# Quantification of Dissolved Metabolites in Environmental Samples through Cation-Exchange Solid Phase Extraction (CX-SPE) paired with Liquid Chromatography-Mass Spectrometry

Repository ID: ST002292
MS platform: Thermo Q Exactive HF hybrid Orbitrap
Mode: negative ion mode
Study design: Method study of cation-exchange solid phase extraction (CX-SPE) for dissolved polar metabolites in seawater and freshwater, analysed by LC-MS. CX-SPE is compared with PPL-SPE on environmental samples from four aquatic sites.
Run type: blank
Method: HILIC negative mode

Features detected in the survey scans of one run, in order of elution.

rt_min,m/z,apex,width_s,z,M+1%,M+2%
10.66,210.059,2.3e5,22,-,-,-
10.66,156.943,1.7e5,94,-,-,-
10.66,141.000,1.6e5,101,-,-,-
10.66,312.012,1.4e5,62,-,-,-
10.66,144.975,1.1e5,91,-,-,-
10.66,156.951,4.9e4,67,-,-,-
10.66,68.024,4.8e4,11,-,-,-
10.66,95.984,4.7e4,9,-,-,-
10.68,91.021,1.2e5,70,-,-,-
10.68,122.054,3.8e4,15,-,-,-
10.70,93.019,4.7e4,8,-,-,-
10.70,203.057,4.2e4,32,-,-,-
10.70,115.050,4.1e4,56,-,-,-
10.70,78.918,4.1e4,47,-,-,-
10.70,198.954,3.9e4,53,-,-,-
10.70,158.016,3.8e4,35,-,-,-
10.70,215.068,3.6e4,9,-,-,-
10.71,66.009,3.1e5,7,-,-,-
10.71,107.024,2.8e5,10,-,-,-
10.71,108.019,1.8e5,8,-,-,-
10.71,149.046,1.8e5,14,-,-,-
10.71,198.078,1.7e5,14,-,-,-
10.71,190.073,1.5e5,9,-,-,-
10.71,96.056,1.4e5,19,-,-,-
10.71,135.055,1.2e5,7,-,-,-
10.71,185.083,1.1e5,26,-,-,-
10.71,158.046,9.0e4,13,-,-,-
10.71,160.062,8.9e4,9,-,-,-
10.71,104.024,8.4e4,11,-,-,-
10.71,61.027,7.5e4,28,-,-,-
10.71,313.932,7.5e4,85,-,-,-
10.71,122.071,6.8e4,11,-,-,-
10.71,135.030,6.4e4,9,-,-,-
10.71,205.073,6.3e4,34,-,-,-
10.71,188.094,5.5e4,14,-,-,-
10.71,94.040,5.4e4,10,-,-,-
10.71,172.070,5.3e4,17,-,-,-
10.71,182.047,5.3e4,12,-,-,-
10.71,155.036,4.8e4,12,-,-,-
10.71,115.029,4.7e4,21,-,-,-
10.71,93.045,4.5e4,40,-,-,-
10.71,176.057,4.1e4,51,-,-,-
10.71,185.046,4.1e4,71,-,-,-
10.71,168.077,3.8e4,19,-,-,-
10.71,264.101,3.7e4,8,-,-,-
10.73,90.009,2.2e5,13,-,-,-
10.73,172.062,1.8e5,10,-,-,-
10.73,210.078,1.7e5,7,-,-,-
10.73,116.024,1.6e5,7,-,-,-
10.73,121.040,1.4e5,20,-,-,-
10.73,134.071,1.3e5,12,-,-,-
10.73,119.024,1.3e5,21,-,-,-
10.73,119.060,1.1e5,8,-,-,-
10.73,135.067,1.1e5,16,-,-,-
10.73,183.067,1.0e5,6,-,-,-
10.73,216.089,9.8e4,18,-,-,-
10.73,156.056,9.3e4,8,-,-,-
10.73,161.083,9.0e4,9,-,-,-
10.73,61.017,7.4e4,8,-,-,-
10.73,158.035,7.1e4,7,-,-,-
10.73,241.084,6.1e4,13,-,-,-
10.73,176.046,5.3e4,15,-,-,-
10.73,240.089,4.7e4,22,-,-,-
10.73,232.084,4.7e4,13,-,-,-
10.73,226.073,4.6e4,9,-,-,-
10.73,242.105,4.5e4,9,-,-,-
10.73,170.046,4.2e4,12,-,-,-
10.73,137.071,3.9e4,21,-,-,-
10.73,207.088,3.8e4,11,-,-,-
10.73,220.084,3.8e4,11,-,-,-
10.73,121.059,3.7e4,18,-,-,-
10.76,88.039,5.2e4,16,-,-,-
10.78,143.034,8.4e4,9,-,-,-
10.78,364.889,4.8e4,88,-,-,-
10.79,65.997,2.4e5,13,-,-,-
10.79,94.029,1.5e5,82,-,-,-
10.79,202.073,1.3e5,14,-,-,-
10.79,108.039,1.2e5,12,-,-,-
10.79,152.046,1.1e5,4,-,-,-
10.79,110.043,9.7e4,11,-,-,-
10.79,94.004,8.9e4,11,-,-,-
10.79,146.054,6.7e4,14,-,-,-
10.79,200.057,6.5e4,18,-,-,-
10.79,100.003,6.0e4,19,-,-,-
10.79,79.029,5.4e4,19,-,-,-
10.79,218.105,5.3e4,31,-,-,-
10.79,126.030,4.3e4,21,-,-,-
10.79,132.039,4.3e4,12,-,-,-
10.81,229.084,5.2e4,14,-,-,-
10.81,132.019,5.0e4,16,-,-,-
10.81,124.001,4.9e4,63,-,-,-
10.81,117.045,4.9e4,35,-,-,-
10.81,99.044,4.4e4,26,-,-,-
10.81,141.066,3.8e4,20,-,-,-
10.83,101.980,3.6e4,8,-,-,-
10.84,138.019,1.7e5,138,-,-,-
10.84,61.115,1.4e5,21,-,-,-
10.84,417.976,4.5e4,27,-,-,-
10.84,227.105,4.1e4,13,-,-,-
10.87,339.905,7.9e4,66,-,-,-
